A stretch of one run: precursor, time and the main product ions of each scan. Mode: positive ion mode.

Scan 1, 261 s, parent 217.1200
(83.094 357),(98.082 999),(113.099 564),(125.121 160),(138.101 428),(152.962 107),(155.094 391),(156.073 653),(159.179 155),(170.180 262),(172.060 210),(175.135 145),(187.130 639),(199.204 509)

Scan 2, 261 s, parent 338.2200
(97.065 815),(101.060 705),(123.081 999),(138.950 554),(140.143 867),(141.091 586),(153.999 576),(193.090 573),(310.952 654),(320.269 990)

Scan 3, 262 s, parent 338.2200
(97.103 308),(115.063 705),(123.096 764),(141.063 299),(205.198 165),(236.199 104),(278.290 119),(280.184 173),(293.195 210),(302.252 116),(303.218 253),(306.313 220),(320.240 999),(321.210 755)

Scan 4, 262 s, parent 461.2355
(123.042 245),(137.057 231),(181.084 351),(183.063 153),(195.099 534),(197.078 141),(253.141 123),(255.120 999),(269.136 361),(313.163 178),(329.160 260),(387.207 208),(401.251 182),(461.237 870)

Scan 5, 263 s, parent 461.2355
(137.064 107),(181.088 203),(195.094 394),(209.132 119),(237.155 131),(253.148 158),(255.147 952),(269.139 429),(313.198 235),(327.235 118),(329.178 572),(387.245 999),(401.297 295),(443.396 120)

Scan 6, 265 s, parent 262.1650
(95.094 152),(97.070 228),(109.065 240),(111.108 169),(112.988 96),(127.101 195),(139.098 139),(185.132 149),(216.276 67),(217.101 999),(226.007 105),(227.083 753),(244.157 362),(245.106 823)

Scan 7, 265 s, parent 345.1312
(123.081 55),(137.057 101),(139.066 67),(183.060 43),(195.011 59),(197.069 173),(199.002 67),(213.076 215),(253.229 65),(255.120 148),(271.097 999),(299.237 55),(313.283 70),(327.259 141)

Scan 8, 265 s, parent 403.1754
(123.042 495),(137.057 479),(181.083 282),(183.063 302),(195.099 288),(197.078 679),(197.115 180),(199.037 177),(211.094 312),(255.120 999),(271.095 649),(271.151 170),(329.134 390),(329.160 437)

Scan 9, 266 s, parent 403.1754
(122.994 94),(136.984 102),(181.026 87),(195.147 170),(197.037 289),(199.021 80),(211.043 235),(255.092 567),(269.170 89),(271.080 513),(311.135 76),(329.172 999),(371.201 89),(385.233 87)

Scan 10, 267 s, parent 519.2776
(181.075 221),(195.104 486),(253.137 508),(255.130 477),(267.186 195),(311.218 209),(313.181 552),(327.195 405),(371.236 192),(387.252 628),(445.292 999),(459.361 261),(487.302 195),(510.304 186)

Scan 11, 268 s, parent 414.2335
(89.029 40),(133.043 126),(177.091 77),(221.109 156),(265.136 70),(281.194 23),(309.225 186),(325.366 21),(353.309 44),(382.288 32),(396.386 80),(397.299 999)

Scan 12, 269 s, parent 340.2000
(123.158 78),(155.075 102),(250.263 224),(251.194 81),(266.223 96),(280.212 90),(282.236 146),(294.257 73),(295.296 345),(304.322 140),(308.265 202),(322.189 999),(323.216 237),(325.216 114)

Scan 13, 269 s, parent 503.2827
(123.042 198),(133.086 538),(139.073 190),(181.083 630),(195.099 901),(239.125 554),(253.141 999),(255.120 212),(297.167 389),(311.182 845),(313.162 192),(371.204 537),(429.245 364),(503.284 511)

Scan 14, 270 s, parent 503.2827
(133.031 227),(177.097 184),(181.105 191),(195.079 495),(221.160 185),(239.125 236),(253.171 760),(311.220 850),(369.287 278),(371.267 567),(397.298 213),(429.298 924),(485.365 999),(486.341 511)

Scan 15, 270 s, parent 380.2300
(99.087 104),(113.106 114),(115.048 154),(122.992 177),(157.157 96),(187.149 108),(299.192 178),(306.330 234),(317.254 145),(335.263 197),(345.254 258),(348.158 145),(362.238 999),(363.307 195)

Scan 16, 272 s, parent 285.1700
(123.041 151),(140.058 101),(167.057 123),(183.099 244),(197.078 185),(211.062 196),(221.114 96),(225.118 121),(227.146 229),(239.133 559),(249.226 111),(253.140 330),(267.158 999),(268.150 109)

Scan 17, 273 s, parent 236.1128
(96.081 22),(113.060 74),(123.080 38),(138.128 999),(149.059 32),(150.063 45),(151.066 42),(154.122 37),(159.065 147),(207.128 66),(208.131 29),(218.153 41)

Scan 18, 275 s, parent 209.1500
(113.060 21),(123.080 13),(127.073 27),(135.080 29),(135.117 19),(139.073 595),(149.096 22),(151.075 18),(163.112 27),(167.107 30),(180.124 23),(191.107 32),(191.143 19),(209.151 999)

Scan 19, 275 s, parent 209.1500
(121.108 28),(123.036 20),(135.047 51),(139.093 999),(149.113 61),(151.159 71),(153.106 45),(163.140 80),(167.154 120),(173.158 27),(191.106 515)

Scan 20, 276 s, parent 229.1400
(74.046 98),(99.122 102),(113.064 40),(138.078 124),(151.030 52),(155.051 63),(156.149 74),(169.065 144),(171.156 120),(183.186 351),(193.089 181),(201.147 114),(211.088 999),(212.050 160)

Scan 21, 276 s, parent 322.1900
(138.094 236),(140.133 150),(185.062 174),(249.198 118),(259.121 94),(262.159 164),(265.256 209),(277.263 131),(285.214 135),(286.288 119),(287.189 297),(303.324 111),(304.184 999),(305.220 780)

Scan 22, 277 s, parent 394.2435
(97.085 32),(99.081 36),(113.068 57),(123.159 44),(124.960 33),(209.100 245),(313.214 37),(331.207 39),(349.337 34),(359.215 54),(362.323 40),(375.353 40),(376.317 237),(377.200 999)

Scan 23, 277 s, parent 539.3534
(123.019 260),(136.974 71),(156.956 109),(181.071 380),(215.017 809),(409.274 153),(411.342 83),(427.272 152),(445.223 585),(463.242 999),(481.257 345),(506.190 96),(521.265 220),(522.162 343)

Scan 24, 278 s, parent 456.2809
(293.824 162),(315.773 255),(338.079 226),(348.231 267),(351.276 133),(359.695 193),(368.283 123),(382.312 215),(403.703 378),(424.297 645),(437.337 135),(438.325 999),(439.350 410),(447.846 733)

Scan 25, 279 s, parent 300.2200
(105.045 49),(106.914 58),(113.060 94),(116.011 42),(123.976 43),(131.152 48),(140.107 148),(140.142 109),(168.829 43),(200.126 81),(268.153 71),(282.208 70),(287.181 49),(300.216 999)

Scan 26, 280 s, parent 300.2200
(86.071 108),(138.136 118),(197.137 154),(200.230 314),(237.207 351),(240.184 147),(242.262 119),(254.217 224),(255.194 353),(264.236 122),(268.171 553),(282.227 728),(283.225 999),(285.290 349)

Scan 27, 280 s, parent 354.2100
(95.086 318),(103.075 999),(123.080 288),(138.863 290),(140.142 258),(149.059 298),(176.011 257),(183.147 280),(202.206 281),(236.135 456),(264.196 353),(280.163 331),(284.123 258)

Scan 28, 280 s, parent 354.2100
(101.084 144),(138.064 124),(241.219 113),(280.278 152),(291.214 360),(295.256 114),(296.269 173),(308.319 138),(309.287 307),(319.187 333),(322.294 314),(335.378 159),(336.269 999),(337.240 250)

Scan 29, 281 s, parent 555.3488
(123.111 281),(181.104 175),(215.189 277),(409.407 256),(423.304 177),(427.321 235),(443.393 253),(461.402 524),(479.234 958),(481.415 211),(495.165 295),(497.344 665),(523.444 193),(537.421 999)

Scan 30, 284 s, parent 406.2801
(111.080 93),(123.057 147),(137.095 88),(155.151 117),(157.090 107),(167.134 150),(225.146 195),(291.260 98),(304.198 298),(309.192 613),(325.193 911),(343.171 999),(388.314 394),(389.196 231)

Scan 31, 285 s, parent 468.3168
(123.052 260),(181.167 104),(215.089 151),(329.267 165),(353.360 193),(369.268 137),(387.294 569),(405.167 999),(410.366 170),(423.293 642),(433.309 151),(436.331 158),(450.361 799),(451.286 380)

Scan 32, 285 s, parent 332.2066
(123.150 48),(130.959 45),(169.087 76),(211.177 96),(227.227 47),(229.153 125),(251.184 103),(255.107 38),(269.169 816),(287.211 288),(297.126 218),(300.191 44),(314.290 272),(315.187 999)

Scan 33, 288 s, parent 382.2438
(97.047 200),(99.059 150),(123.165 202),(140.120 802),(141.098 200),(283.322 253),(289.275 136),(308.364 223),(322.200 219),(324.304 156),(337.307 101),(350.279 167),(364.274 999),(365.302 405)

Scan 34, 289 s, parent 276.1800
(131.051 54),(171.117 29),(213.050 42),(231.223 35),(241.119 102),(258.205 119),(259.123 999),(259.869 22)

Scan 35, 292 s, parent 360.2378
(197.151 152),(213.129 141),(229.144 137),(255.193 271),(271.191 241),(287.184 247),(297.214 220),(298.221 976),(303.260 190),(315.319 260),(316.228 652),(329.253 229),(343.254 999),(344.230 384)

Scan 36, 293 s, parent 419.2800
(197.092 304),(213.035 483),(227.114 296),(255.172 306),(271.138 599),(287.143 276),(327.194 277),(338.160 270),(345.194 651),(356.246 335),(374.264 272),(387.159 319),(389.315 410),(401.278 999)

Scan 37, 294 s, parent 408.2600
(97.064 239),(99.078 195),(101.140 152),(109.074 153),(111.066 150),(113.086 167),(123.101 357),(141.034 158),(311.267 188),(327.247 291),(345.162 724),(376.335 154),(390.300 999),(391.242 144)

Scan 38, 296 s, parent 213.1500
(97.129 57),(138.142 113),(139.064 67),(149.018 81),(153.092 349),(155.100 130),(167.089 288),(168.153 147),(171.195 61),(177.120 135),(181.086 67),(185.115 696),(195.121 999),(196.058 91)

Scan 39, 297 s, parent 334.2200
(99.036 125),(109.028 124),(115.108 174),(123.112 108),(141.112 127),(157.186 153),(169.187 282),(171.155 119),(204.137 110),(271.130 564),(289.225 273),(299.194 361),(316.278 579),(317.207 999)

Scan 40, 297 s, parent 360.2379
(121.109 82),(123.078 134),(125.003 175),(139.096 134),(239.197 153),(257.161 113),(261.150 94),(270.224 94),(279.175 143),(297.143 999),(315.173 929),(325.263 144),(342.257 203),(343.186 261)

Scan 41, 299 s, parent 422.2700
(97.064 139),(111.109 185),(113.115 338),(123.016 253),(125.085 203),(126.976 209),(171.132 132),(325.254 583),(341.271 143),(348.348 249),(359.345 424),(377.346 242),(404.312 999),(405.355 121)

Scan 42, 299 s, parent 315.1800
(163.073 999),(177.088 142),(207.099 118),(209.114 94),(239.125 406)

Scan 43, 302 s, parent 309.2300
(59.042 96),(101.129 69),(115.054 68),(117.079 962),(123.075 73),(175.124 999),(193.129 376),(221.123 73),(233.219 495),(249.209 68),(251.204 486),(273.263 70),(277.210 65),(291.228 622)

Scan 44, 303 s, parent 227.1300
(113.092 60),(123.103 50),(127.166 67),(139.016 40),(149.130 36),(163.134 30),(167.064 290),(169.054 445),(181.086 122),(185.035 138),(191.114 195),(195.085 57),(199.159 35),(209.105 999)

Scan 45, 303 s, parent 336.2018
(95.130 80),(97.082 141),(99.053 105),(101.137 129),(113.045 208),(115.065 91),(123.111 103),(140.160 97),(236.135 96),(245.209 96),(273.218 178),(301.260 219),(318.246 999),(319.251 273)

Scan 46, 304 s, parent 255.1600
(123.092 175),(137.086 71),(138.175 276),(140.128 134),(156.155 85),(195.114 999),(197.119 96),(199.132 72),(209.034 80),(219.141 164),(222.256 120),(223.118 65),(237.210 826),(238.168 104)

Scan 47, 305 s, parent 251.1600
(109.094 51),(113.078 63),(123.097 670),(159.116 63),(175.081 93),(187.173 178),(191.154 221),(193.164 154),(195.127 47),(205.106 76),(209.148 208),(215.152 275),(233.191 999),(234.123 64)

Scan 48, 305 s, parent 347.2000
(183.191 99),(270.279 141),(273.286 111),(284.239 258),(287.189 212),(289.312 174),(301.329 192),(302.334 249),(304.371 118),(311.325 165),(312.242 132),(315.326 403),(329.280 999),(330.265 236)

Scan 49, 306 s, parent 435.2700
(143.155 405),(221.135 278),(281.232 961),(293.244 660),(338.171 293),(361.253 444),(365.329 319),(372.282 243),(377.333 435),(390.274 465),(403.335 682),(417.268 999),(418.220 451),(426.882 304)

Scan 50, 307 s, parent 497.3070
(123.038 104),(195.058 477),(239.092 451),(271.124 999),(315.105 248),(365.220 241),(409.318 112),(420.685 108),(421.305 665),(423.346 242),(437.251 369),(439.272 707),(465.236 764),(479.333 508)

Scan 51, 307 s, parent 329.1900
(98.984 28),(115.075 20),(138.127 21),(139.073 94),(181.084 45),(183.063 129),(197.115 364),(211.131 20),(216.122 22),(255.121 24),(255.156 310),(269.127 73),(269.172 72),(329.192 999)

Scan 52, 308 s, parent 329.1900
(138.090 72),(139.056 180),(181.100 60),(183.116 143),(197.112 999),(255.182 520),(257.227 58),(269.183 604),(271.254 78),(283.280 91),(284.220 100),(297.112 221),(311.208 678),(312.176 108)

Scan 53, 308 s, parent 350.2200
(101.059 135),(112.993 337),(115.093 142),(123.063 138),(125.088 180),(127.055 192),(220.122 511),(269.213 216),(287.207 496),(290.227 252),(292.220 168),(305.250 328),(332.200 999),(333.219 417)

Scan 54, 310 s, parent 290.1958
(97.134 60),(113.111 114),(127.040 93),(169.112 475),(171.098 999),(185.148 114),(209.164 267),(227.119 338),(234.131 66),(245.241 563),(255.154 366),(271.307 56),(272.182 433),(273.118 954)

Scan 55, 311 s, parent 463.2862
(331.213 163),(351.262 189),(369.260 205),(382.343 157),(387.349 283),(389.309 421),(399.218 158),(400.315 362),(401.274 297),(403.286 159),(405.271 788),(431.217 815),(445.443 999),(446.277 768)

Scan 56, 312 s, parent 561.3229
(195.090 283),(239.149 156),(253.179 614),(255.195 191),(297.279 221),(311.214 902),(355.283 151),(369.271 915),(427.310 554),(429.307 445),(441.367 317),(487.373 999),(501.400 154),(543.329 184)

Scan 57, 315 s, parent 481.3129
(123.107 100),(141.098 42),(157.151 129),(181.127 68),(215.184 94),(295.026 46),(369.293 134),(387.271 359),(400.369 48),(405.292 999),(423.264 571),(462.544 44),(463.398 202),(464.368 40)

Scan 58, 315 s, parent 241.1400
(111.088 193),(113.054 29),(123.075 28),(140.122 42),(162.982 30),(181.115 32),(183.067 38),(195.078 99),(199.142 25),(205.126 103),(209.163 83),(213.144 24),(223.147 999),(224.237 36)

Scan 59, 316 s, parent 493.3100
(285.141 208),(329.152 164),(345.214 142),(361.251 144),(399.288 207),(412.246 218),(417.296 314),(419.218 487),(430.315 160),(435.308 999),(461.324 353),(474.573 200),(475.311 948),(476.283 158)

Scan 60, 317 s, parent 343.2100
(209.131 290),(225.279 143),(239.125 306),(240.242 149),(255.191 415),(267.185 247),(269.142 194),(283.272 202),(297.269 137),(298.202 385),(311.268 212),(313.300 163),(325.255 999),(326.169 171)

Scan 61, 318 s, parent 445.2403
(181.054 262),(183.036 80),(195.045 408),(237.116 159),(239.084 99),(253.117 480),(255.118 256),(311.167 168),(313.163 878),(327.173 127),(371.230 999),(385.245 776),(427.279 149),(429.133 163)

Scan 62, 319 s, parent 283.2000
(74.066 40),(119.020 54),(138.085 46),(140.090 52),(156.099 46),(195.059 57),(207.100 150),(223.114 90),(225.132 53),(237.162 89),(247.167 67),(251.138 262),(265.146 999),(265.761 57)

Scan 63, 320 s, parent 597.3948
(123.019 116),(157.021 62),(181.038 138),(215.018 347),(239.121 79),(255.111 101),(273.080 291),(291.104 51),(469.405 58),(485.342 109),(503.312 687),(521.348 999),(539.331 293),(579.428 122)

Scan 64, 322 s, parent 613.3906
(181.125 265),(215.070 242),(289.071 196),(356.056 270),(357.176 319),(358.048 367),(483.385 125),(485.393 141),(519.345 458),(537.307 999),(553.362 132),(555.345 437),(581.422 205),(595.467 346)

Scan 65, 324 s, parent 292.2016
(124.135 28),(139.142 24),(164.081 21),(209.142 205),(216.223 21),(221.205 999),(222.191 387),(229.217 21),(234.174 20),(247.242 47),(256.296 21),(274.323 297),(275.203 90)

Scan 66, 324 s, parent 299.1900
(138.081 79),(169.118 86),(171.066 87),(193.152 53),(199.127 64),(211.117 77),(239.206 55),(253.179 305),(254.193 166),(263.191 179),(265.317 55),(267.254 124),(281.155 999),(282.121 77)

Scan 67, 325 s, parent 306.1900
(113.040 393),(131.101 92),(140.096 96),(149.109 109),(177.210 154),(193.142 123),(243.158 507),(248.207 114),(249.191 115),(261.244 255),(270.229 209),(274.193 236),(288.223 999),(289.200 482)

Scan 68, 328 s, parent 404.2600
(123.039 105),(169.051 169),(183.063 113),(195.090 110),(223.071 81),(307.214 114),(323.185 157),(325.139 93),(330.234 142),(341.186 999),(359.190 603),(369.196 120),(386.284 382),(387.265 340)

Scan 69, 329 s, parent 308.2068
(170.157 91),(179.156 56),(180.154 116),(208.194 51),(225.141 46),(235.145 45),(248.189 75),(249.126 49),(272.317 140),(273.239 56),(276.146 47),(280.281 83),(290.190 999),(291.223 245)

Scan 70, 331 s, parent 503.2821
(181.033 142),(195.087 457),(239.085 160),(253.095 633),(255.093 120),(297.142 140),(311.161 709),(313.113 130),(325.256 98),(369.227 319),(371.216 447),(383.233 97),(429.266 999),(443.316 402)

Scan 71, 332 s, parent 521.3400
(123.044 35),(215.033 33),(295.217 38),(339.188 163),(427.311 67),(445.186 111),(447.309 58),(461.287 55),(463.233 95),(485.411 999),(486.241 35),(489.309 207),(503.386 176),(504.351 37)

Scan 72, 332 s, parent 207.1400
(109.138 46),(113.004 214),(121.088 58),(133.092 94),(137.103 56),(145.039 80),(147.068 95),(149.106 274),(151.046 121),(163.142 99),(165.082 245),(179.109 225),(189.115 999),(189.947 55)

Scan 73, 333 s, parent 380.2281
(113.113 125),(119.154 106),(123.138 104),(157.096 75),(292.159 116),(293.163 113),(317.218 150),(334.388 117),(335.215 567),(344.361 71),(345.234 208),(348.225 133),(362.224 999),(363.203 293)

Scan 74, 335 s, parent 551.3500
(269.225 202),(343.207 227),(345.217 270),(403.239 206),(423.282 345),(439.330 331),(457.324 451),(475.242 558),(477.297 418),(491.295 261),(493.330 759),(495.336 477),(519.310 630),(533.378 999)

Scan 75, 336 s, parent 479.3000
(337.308 170),(366.258 297),(375.304 274),(385.265 409),(403.247 527),(416.309 189),(419.291 194),(421.357 534),(432.297 157),(433.312 294),(434.311 248),(447.268 265),(460.354 236),(461.400 999)

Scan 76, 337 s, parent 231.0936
(109.131 33),(121.130 27),(157.166 52),(161.059 40),(170.202 27),(171.134 33),(173.205 103),(175.107 218),(185.098 117),(187.168 54),(189.069 153),(203.104 246),(213.158 405),(214.073 999)

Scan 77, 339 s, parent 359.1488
(91.073 236),(97.028 144),(105.018 57),(127.013 290),(145.040 183),(201.051 44),(219.111 89),(231.072 78),(249.117 353),(251.129 999),(251.864 55),(267.104 541),(341.218 453),(342.278 40)

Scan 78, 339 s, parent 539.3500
(123.025 105),(157.007 66),(181.081 116),(197.164 45),(215.097 268),(427.351 58),(445.215 442),(463.268 999),(479.423 62),(481.273 418),(506.162 57),(507.275 50),(521.437 165),(522.197 155)

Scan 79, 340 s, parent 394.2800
(97.024 121),(99.104 171),(121.078 103),(123.021 140),(125.058 114),(157.028 90),(292.132 99),(297.167 223),(331.237 264),(348.191 86),(349.234 134),(358.275 80),(376.261 999),(377.230 339)

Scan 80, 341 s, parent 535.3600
(211.156 708),(215.060 396),(229.147 415),(251.182 582),(269.156 606),(327.214 398),(329.201 597),(343.196 459),(441.369 442),(459.286 999),(461.307 747),(477.315 539),(503.368 896),(517.443 919)

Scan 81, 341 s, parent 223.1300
(113.035 125),(121.071 47),(137.085 41),(147.086 351),(161.101 72),(163.158 107),(165.096 206),(167.182 47),(177.071 158),(181.126 48),(187.142 207),(195.138 74),(204.128 68),(205.141 999)

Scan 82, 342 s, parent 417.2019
(123.064 144),(265.188 165),(329.299 291),(343.292 130),(353.305 340),(354.300 223),(371.339 456),(372.293 433),(381.340 140),(382.315 163),(385.289 260),(398.244 189),(399.348 999),(400.296 250)

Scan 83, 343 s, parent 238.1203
(124.096 31),(138.101 37),(139.044 38),(156.130 999),(166.182 60),(178.174 112),(180.071 196),(181.084 25),(192.207 33),(195.186 38),(196.161 25),(219.131 92),(220.143 280),(221.091 60)

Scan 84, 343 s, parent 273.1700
(171.118 420),(183.152 76),(197.183 49),(201.199 37),(213.125 57),(215.156 127),(226.220 61),(227.171 56),(231.159 57),(237.243 54),(241.172 71),(245.169 41),(255.161 492),(256.177 999)

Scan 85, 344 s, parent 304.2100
(99.043 678),(111.080 527),(113.060 999),(121.102 460),(123.080 823),(148.024 445),(161.052 416),(171.101 477),(176.117 525),(183.193 413),(227.125 404),(277.184 833),(286.142 556),(286.191 568)

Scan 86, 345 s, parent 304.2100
(111.114 113),(121.036 80),(127.106 122),(139.123 61),(167.136 71),(169.061 114),(188.169 56),(202.098 70),(258.201 94),(259.121 64),(268.248 54),(269.144 320),(286.214 999),(287.115 812)

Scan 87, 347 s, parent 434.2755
(123.025 245),(155.171 209),(334.365 183),(335.322 199),(337.335 207),(353.287 274),(371.294 517),(389.297 746),(390.260 278),(399.266 382),(402.352 296),(404.374 410),(416.397 999),(417.316 394)

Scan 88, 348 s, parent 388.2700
(113.041 78),(123.037 96),(167.162 84),(207.098 89),(225.121 110),(285.266 72),(291.203 83),(307.188 95),(314.224 156),(325.186 999),(343.137 280),(353.207 114),(370.279 277),(371.228 494)

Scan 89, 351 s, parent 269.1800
(123.055 215),(138.075 177),(156.069 67),(169.074 35),(180.077 36),(205.133 37),(209.088 132),(211.115 37),(223.119 112),(233.106 157),(236.113 92),(251.135 999),(252.160 36),(254.231 53)

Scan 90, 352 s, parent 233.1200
(111.044 102),(135.080 63),(149.060 170),(159.081 44),(175.076 37),(187.112 999),(191.107 78),(191.143 43),(205.086 40),(205.122 190),(215.107 514),(215.144 41),(219.065 59),(233.116 869)

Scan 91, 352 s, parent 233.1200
(111.021 24),(137.017 24),(173.152 42),(175.076 43),(177.089 21),(187.133 999),(189.034 68),(191.103 66),(205.055 157),(215.080 568),(216.190 25)

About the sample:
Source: Homo sapiens
Acquired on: LTQ Orbitrap Velos
This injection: treatment: mock infection; time: 36 h; material: primary human airway epithelial cells; method: lipidomics LC-MS/MS positive mode, HSS T3 column, LTQ Orbitrap Velos
Project: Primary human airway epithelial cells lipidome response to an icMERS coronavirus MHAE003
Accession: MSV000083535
